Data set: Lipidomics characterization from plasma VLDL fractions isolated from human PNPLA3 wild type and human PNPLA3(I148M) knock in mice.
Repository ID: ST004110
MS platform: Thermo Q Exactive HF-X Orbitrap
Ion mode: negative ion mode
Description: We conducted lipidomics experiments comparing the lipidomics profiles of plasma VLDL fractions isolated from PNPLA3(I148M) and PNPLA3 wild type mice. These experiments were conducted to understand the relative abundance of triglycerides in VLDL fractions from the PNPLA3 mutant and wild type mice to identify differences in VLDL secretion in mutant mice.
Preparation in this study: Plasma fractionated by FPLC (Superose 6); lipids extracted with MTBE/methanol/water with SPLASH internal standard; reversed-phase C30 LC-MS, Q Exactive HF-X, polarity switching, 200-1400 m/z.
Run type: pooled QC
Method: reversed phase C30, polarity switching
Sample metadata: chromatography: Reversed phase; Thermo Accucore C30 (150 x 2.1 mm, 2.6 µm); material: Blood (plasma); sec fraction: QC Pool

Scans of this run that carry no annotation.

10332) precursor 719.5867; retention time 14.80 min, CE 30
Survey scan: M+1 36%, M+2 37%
700.9598=100.0
630.9247=93.1
244.9201=87.0
206.7881=85.1
206.7755=79.0
102.1109=94.2
86.9253=87.9

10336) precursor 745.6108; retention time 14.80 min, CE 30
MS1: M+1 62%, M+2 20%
538.9940=26.1
522.7714=25.4
454.0301=35.9
452.2147=29.1
451.4174=28.3
411.2089=27.2
371.9502=29.1
306.7867=25.8
212.7794=100.0
212.7665=93.5
150.9180=26.4
57.0716=25.0

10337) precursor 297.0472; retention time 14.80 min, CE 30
297.0470=100.0
281.0157=25.0
278.0221=6.8
264.9851=13.1
205.2133=8.2
172.9312=6.1
149.0083=14.4
146.0783=6.0
146.0387=6.5
90.8686=6.3

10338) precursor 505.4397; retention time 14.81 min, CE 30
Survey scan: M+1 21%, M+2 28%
494.2833=8.9
391.6699=8.5
210.8779=100.0
192.7701=8.3

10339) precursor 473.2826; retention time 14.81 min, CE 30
473.2824=100.0
352.7855=7.3
296.0296=5.6
203.8849=4.9
149.8329=5.0
96.1039=5.0
84.9657=4.8
72.9087=5.0

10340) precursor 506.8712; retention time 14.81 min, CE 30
468.1693=100.0
463.0955=95.3
210.9622=90.5
163.9493=84.3
103.8715=88.6

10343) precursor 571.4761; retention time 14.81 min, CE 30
513.4896=85.0
488.5937=100.0
184.0005=86.6
157.0831=93.4
154.1309=90.5
120.8954=76.3
113.9677=88.4
111.9288=77.1
90.0714=88.2
81.0320=88.1

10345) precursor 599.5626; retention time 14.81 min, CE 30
377.1872=14.1
212.2437=100.0
184.0762=13.2
167.8327=11.9
161.8209=13.6
159.0610=12.3
135.0810=13.3
114.9615=14.2
91.9734=12.9
91.0212=13.7

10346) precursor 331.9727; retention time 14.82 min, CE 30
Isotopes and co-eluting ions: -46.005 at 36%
302.6050=32.4
243.4472=23.7
217.9787=38.2
214.5741=100.0
214.5641=23.5
130.9501=20.7
128.0091=88.6
123.7225=22.8
109.8089=23.2
95.2817=24.1
93.3771=17.9
68.2394=21.8
56.7980=20.8
50.1410=20.4

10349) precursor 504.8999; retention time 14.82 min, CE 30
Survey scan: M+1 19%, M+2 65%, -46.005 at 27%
302.5995=25.9
216.8703=7.4
210.6991=100.0
210.6886=20.0
177.2680=7.0
149.7196=8.6
140.2916=7.5
139.0865=7.0
137.9300=7.7
128.1792=7.4
115.7090=7.8
95.6718=7.5
80.8669=7.8
73.2968=7.0
57.4294=7.0
52.6588=7.3

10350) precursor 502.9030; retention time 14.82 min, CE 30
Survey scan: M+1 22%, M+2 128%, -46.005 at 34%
424.6456=32.3
302.6075=100.0
302.5864=47.5
245.7268=36.9
150.5453=28.6
132.3146=27.4
82.4427=27.8
81.0615=30.2
66.0952=27.1
61.3666=24.9
50.7346=27.6

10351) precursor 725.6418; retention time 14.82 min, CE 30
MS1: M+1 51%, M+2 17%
585.6146=15.1
415.8369=13.8
268.9884=14.5
249.0513=16.6
226.8241=13.9
212.9307=100.0
117.8777=13.1
114.8380=13.6
106.0396=13.3
84.0078=13.7
70.9813=14.3
63.9145=14.1

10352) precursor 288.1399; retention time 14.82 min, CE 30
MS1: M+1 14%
277.8453=14.9
245.0849=100.0
212.9136=12.9
202.0299=15.9
180.1860=15.1
174.9555=18.4
150.8298=16.1
62.9405=14.8

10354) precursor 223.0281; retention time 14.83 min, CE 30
223.0280=100.0
190.8874=0.6
162.8927=1.4

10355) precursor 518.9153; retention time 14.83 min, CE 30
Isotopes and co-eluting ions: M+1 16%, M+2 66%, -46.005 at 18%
510.2825=96.3
352.7368=100.0
300.0066=93.4
271.0466=79.9
156.0591=83.4
125.8558=75.9
82.0335=71.1

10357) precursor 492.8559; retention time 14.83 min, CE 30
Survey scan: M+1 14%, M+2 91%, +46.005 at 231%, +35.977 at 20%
360.2660=100.0
162.1143=72.4
100.9331=74.7
70.0255=71.9
65.8951=96.7
61.9873=78.8

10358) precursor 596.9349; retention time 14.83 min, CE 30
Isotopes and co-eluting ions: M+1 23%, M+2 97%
406.6954=89.1
261.2018=79.9
162.1876=100.0
112.0072=82.2
109.9672=82.8
99.8965=72.6
93.0909=91.6
93.0206=79.2
86.9356=89.6

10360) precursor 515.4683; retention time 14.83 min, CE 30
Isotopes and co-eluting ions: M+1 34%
366.3990=25.0
290.7891=25.2
234.7501=23.2
212.8471=100.0
212.8342=67.8
173.9084=22.4
60.9163=22.9

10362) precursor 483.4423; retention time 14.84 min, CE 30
483.4420=100.0
467.3918=18.0
456.7117=10.4
354.2460=10.7
277.1956=11.7
200.0562=9.7
177.8477=11.1
124.0395=11.3
59.0127=21.9

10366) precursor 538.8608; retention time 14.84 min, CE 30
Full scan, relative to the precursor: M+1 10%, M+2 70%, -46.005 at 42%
449.3066=24.9
354.3966=21.9
162.2130=24.2
70.8963=19.2
62.8862=22.1
59.0128=100.0

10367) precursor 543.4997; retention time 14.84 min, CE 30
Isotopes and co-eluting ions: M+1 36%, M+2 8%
384.7473=12.7
374.2976=11.8
338.3808=11.9
328.3617=11.7
326.1755=13.7
211.0093=15.9
210.9963=100.0
210.9871=17.4
160.9461=11.7
149.1698=10.6
118.1426=10.4

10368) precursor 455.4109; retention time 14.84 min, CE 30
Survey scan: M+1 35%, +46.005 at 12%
455.4111=100.0
381.4011=9.0
362.4287=7.4
281.8474=8.7
250.9429=8.3
236.8103=7.3
96.1321=7.5
77.8947=9.0
72.9919=7.4

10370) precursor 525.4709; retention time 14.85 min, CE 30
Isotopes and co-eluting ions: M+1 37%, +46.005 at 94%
523.6082=27.3
509.4384=100.0
341.1842=31.5
173.0836=25.5
98.0049=26.0
93.0524=24.1
91.0210=98.6
59.0127=30.4
58.9829=30.1
57.9595=22.9

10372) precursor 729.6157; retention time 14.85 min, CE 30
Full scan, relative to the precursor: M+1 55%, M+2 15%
700.3088=100.0
556.6099=88.9
498.5807=78.6
154.9193=85.4
154.1665=82.7
101.8515=85.1
76.9797=69.1
62.0085=77.5

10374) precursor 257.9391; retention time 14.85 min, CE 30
257.9390=100.0
171.9558=2.0
128.0092=19.6
58.0701=1.7

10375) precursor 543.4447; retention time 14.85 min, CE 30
467.9438=100.0
425.9268=84.7
280.7747=89.6
194.9126=84.2

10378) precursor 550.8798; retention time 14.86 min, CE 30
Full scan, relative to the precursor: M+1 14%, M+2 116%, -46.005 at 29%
450.7835=64.0
432.5188=62.4
362.3109=68.8
358.0729=61.4
345.4097=79.1
331.3663=57.9
299.1971=63.2
290.7939=55.4
288.9076=52.3
172.9166=61.2
94.8854=70.4
90.8772=64.8
75.0281=56.1
59.0127=100.0
50.0561=72.2

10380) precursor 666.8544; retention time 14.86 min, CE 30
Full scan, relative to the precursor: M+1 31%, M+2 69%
463.2862=47.6
447.2554=38.5
220.7679=38.8
158.9746=96.6
115.9197=100.0
100.9325=87.9

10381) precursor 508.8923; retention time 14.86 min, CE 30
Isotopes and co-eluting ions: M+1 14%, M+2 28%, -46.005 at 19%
479.4847=27.2
348.3935=9.9
304.7685=10.3
302.3728=9.4
229.1822=10.6
59.0127=100.0

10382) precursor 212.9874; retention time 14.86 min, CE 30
168.9888=48.3
166.9934=5.1
128.0092=100.0
118.9232=33.6
112.9846=8.5
93.0337=4.0
91.9833=4.7
61.9522=4.2

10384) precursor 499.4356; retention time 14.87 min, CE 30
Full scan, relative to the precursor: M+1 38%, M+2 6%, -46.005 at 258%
499.4350=100.0
479.4273=11.2
424.1424=6.0
404.2213=5.6
290.3256=5.3
215.7773=5.8
110.9889=5.4
110.9845=5.2
93.0166=43.6
91.0211=6.3
90.9569=5.7
62.9234=5.0
61.9874=6.0
50.0540=5.7

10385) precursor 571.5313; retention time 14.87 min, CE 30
432.8324=87.1
411.1443=100.0
288.7553=84.8
261.2558=74.6
260.8645=88.2
242.7476=80.8
132.0325=91.7
122.0201=68.6
120.1225=83.9

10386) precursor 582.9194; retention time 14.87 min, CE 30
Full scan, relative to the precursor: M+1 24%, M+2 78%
554.8943=10.7
450.3178=10.8
287.3399=10.2
211.1591=100.0
211.1471=24.1
115.9196=14.8
90.8916=8.4
56.9076=11.6

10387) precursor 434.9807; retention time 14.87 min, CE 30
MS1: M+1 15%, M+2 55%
306.2534=85.9
278.7722=83.3
221.0308=78.1
154.0450=78.5
138.0429=100.0
81.0186=86.4

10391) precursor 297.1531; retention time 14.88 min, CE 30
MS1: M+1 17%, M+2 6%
297.1530=100.0
281.0159=4.6
264.9843=2.3
232.9976=1.0
232.9247=1.6
149.0086=3.2
94.8698=0.9
66.9173=1.0
65.9060=1.0
55.0108=1.0

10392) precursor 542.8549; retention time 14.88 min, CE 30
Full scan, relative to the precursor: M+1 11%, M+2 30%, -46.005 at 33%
476.7418=77.2
354.8985=100.0
265.8941=89.7
174.0376=68.4
149.0164=67.6
72.0878=64.8

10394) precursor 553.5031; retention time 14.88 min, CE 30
553.5064=96.5
537.4711=82.4
462.3206=34.0
376.9811=42.0
205.9182=32.2
186.2365=36.0
91.0209=100.0
80.9366=30.1

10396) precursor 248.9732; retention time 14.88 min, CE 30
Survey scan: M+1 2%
248.9731=100.0
112.9846=1.6

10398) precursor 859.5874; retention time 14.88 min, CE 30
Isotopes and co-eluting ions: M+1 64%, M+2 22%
629.8613=16.3
628.9045=16.2
553.2726=15.1
533.1963=13.9
519.6638=15.6
377.8206=16.3
307.2643=20.5
207.8990=12.5
158.9747=86.9
132.9689=12.4
120.9746=14.7
115.9196=100.0
102.9410=15.3
100.9325=74.3

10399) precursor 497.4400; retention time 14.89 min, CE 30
481.4081=100.0
174.0096=12.7
146.0262=13.3
91.0210=38.5
66.0350=12.7
59.0127=24.7
58.9038=14.7

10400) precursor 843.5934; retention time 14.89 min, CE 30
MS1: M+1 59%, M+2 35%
762.4296=19.5
731.6339=19.3
675.9551=17.0
594.6998=19.2
205.0435=15.6
187.9128=14.4
168.0419=20.4
158.9748=81.4
115.9197=100.0
112.9658=14.1
107.9897=15.9
100.9325=60.9

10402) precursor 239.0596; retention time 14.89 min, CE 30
223.0280=100.0
91.0210=5.9

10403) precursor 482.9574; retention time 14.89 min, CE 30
467.3913=30.0
452.4541=15.9
325.1129=14.3
315.2832=15.6
289.1554=14.8
212.1532=27.5
212.1401=98.1
189.9561=14.2
91.0211=20.3
61.9019=14.9
59.0127=100.0

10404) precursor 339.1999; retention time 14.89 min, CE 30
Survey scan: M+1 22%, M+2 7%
339.1997=100.0
328.7978=2.3
294.0153=2.5
286.8415=2.5
239.2570=2.5
212.9817=2.7
190.0382=2.6
138.8876=2.9
125.1155=2.8
57.9565=2.8

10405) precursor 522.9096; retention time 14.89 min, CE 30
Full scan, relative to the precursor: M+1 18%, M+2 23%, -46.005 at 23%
493.4984=33.3
383.4702=29.6
307.8752=30.3
303.3230=32.5
91.0210=37.6
70.0960=30.4
59.0127=100.0

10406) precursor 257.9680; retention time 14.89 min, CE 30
171.9556=19.8
145.9408=8.1
128.0092=100.0
118.1549=9.4

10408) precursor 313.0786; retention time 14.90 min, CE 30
297.0469=4.2
210.9855=13.3
91.0210=100.0
74.9896=5.5

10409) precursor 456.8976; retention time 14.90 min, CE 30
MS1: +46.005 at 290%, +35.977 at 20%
257.0677=11.8
210.7935=100.0
210.7805=63.4
165.8490=15.8
165.2157=13.7
164.8672=11.8
139.8562=12.6
121.0140=11.5
120.0666=12.2
102.0571=13.8
93.0167=18.9
53.9989=11.5

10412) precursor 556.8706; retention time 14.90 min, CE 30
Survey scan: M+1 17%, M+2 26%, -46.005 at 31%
420.3553=51.5
284.9299=43.4
266.3197=40.4
255.2717=40.5
223.7996=41.1
182.7950=38.8
167.9141=47.0
93.0167=100.0
73.0663=39.8
71.0616=35.3
55.9317=39.1
51.9793=42.3

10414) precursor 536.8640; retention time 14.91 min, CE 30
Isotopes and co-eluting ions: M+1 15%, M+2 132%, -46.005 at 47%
507.5135=37.5
428.4835=39.1
390.9381=32.8
303.2161=32.3
184.1720=31.2
174.1994=32.4
151.0436=30.2
133.0684=32.9
122.9552=30.3
93.0737=30.6
59.0128=100.0

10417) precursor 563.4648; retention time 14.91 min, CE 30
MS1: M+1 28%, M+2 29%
525.1068=9.5
524.9609=8.3
510.5243=8.6
359.1759=10.6
289.8479=7.8
210.8300=100.0
77.9270=8.2
62.0385=8.2

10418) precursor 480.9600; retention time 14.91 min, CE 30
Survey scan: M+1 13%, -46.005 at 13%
451.4515=34.5
437.4349=5.2
409.3105=4.2
350.3073=4.3
218.1055=4.0
59.0127=100.0

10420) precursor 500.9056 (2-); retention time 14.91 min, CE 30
889.1619=12.4
754.2112=11.7
539.3250=11.7
466.5701=9.3
412.5285=11.4
322.7427=11.8
302.5917=29.2
289.4998=11.5
277.6040=8.7
210.2675=64.8
210.2546=100.0
210.2458=19.1
186.7699=10.4
161.8864=9.9
143.3099=8.4
137.0465=9.2
125.0493=9.2
120.9170=9.9
107.0667=9.0
93.0166=14.2

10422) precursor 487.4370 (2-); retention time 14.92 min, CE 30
642.5259=16.0
613.5116=15.6
525.4899=14.6
496.6188=18.6
438.7838=17.0
302.6031=24.9
277.3662=15.3
234.5777=15.1
212.7438=100.0
162.2145=17.4
146.6607=13.5
139.4976=14.2
120.3691=15.4
120.3642=13.8
90.9317=15.3
74.1523=17.8
67.8760=14.8

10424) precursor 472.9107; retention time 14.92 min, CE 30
341.8813=79.2
330.1799=92.3
237.0308=87.3
217.2644=92.5
210.8587=100.0
196.8952=72.0
190.1531=76.4
185.0661=82.9
180.1116=98.9
146.9032=77.3
139.1681=97.0

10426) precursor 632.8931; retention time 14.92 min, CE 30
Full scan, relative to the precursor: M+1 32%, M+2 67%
544.0479=80.9
445.8521=80.0
404.3279=77.9
323.3203=78.9
200.8223=74.3
166.8937=73.7
115.9193=100.0

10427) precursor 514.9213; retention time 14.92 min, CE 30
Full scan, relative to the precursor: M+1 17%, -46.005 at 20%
497.7959=9.1
290.7278=7.6
210.2343=100.0
210.2221=32.9
210.2157=19.1
168.9917=7.7
80.8686=8.4
54.9938=7.1

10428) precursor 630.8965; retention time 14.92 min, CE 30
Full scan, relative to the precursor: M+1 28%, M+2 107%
391.7856=100.0
276.1817=82.1
221.9543=84.0
162.2016=89.3
79.9990=98.7
62.0843=81.5
59.0830=77.3
57.9584=96.3

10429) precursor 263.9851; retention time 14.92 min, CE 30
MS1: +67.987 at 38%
262.0199=4.0
256.1153=4.3
173.0128=4.2
147.9487=4.3
146.1083=4.6
128.0092=100.0

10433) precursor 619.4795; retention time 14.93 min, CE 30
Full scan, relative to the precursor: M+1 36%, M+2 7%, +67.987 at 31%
582.6474=100.0
570.3697=81.3
246.1964=75.4
172.9316=89.1
166.0266=70.5
106.9230=64.7
77.9492=66.5
70.9657=71.1
58.9800=72.0

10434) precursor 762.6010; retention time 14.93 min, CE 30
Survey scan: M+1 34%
741.8052=7.6
550.4052=7.0
460.9823=7.3
355.7047=6.2
244.9684=6.6
92.0852=6.2
76.0578=6.4
72.9541=5.7
66.9816=6.1
61.9872=100.0

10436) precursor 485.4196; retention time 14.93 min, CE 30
485.4201=100.0
465.4153=29.4
437.7955=17.2
409.3005=16.4
194.7765=16.9
163.9041=21.7
127.9567=15.1
107.8802=13.7
104.9143=17.0
93.0165=42.5
62.8854=15.4

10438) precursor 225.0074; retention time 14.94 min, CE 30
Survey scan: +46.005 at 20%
225.0073=100.0
208.9758=25.3
208.2182=3.1
196.9440=3.0
53.0562=3.3
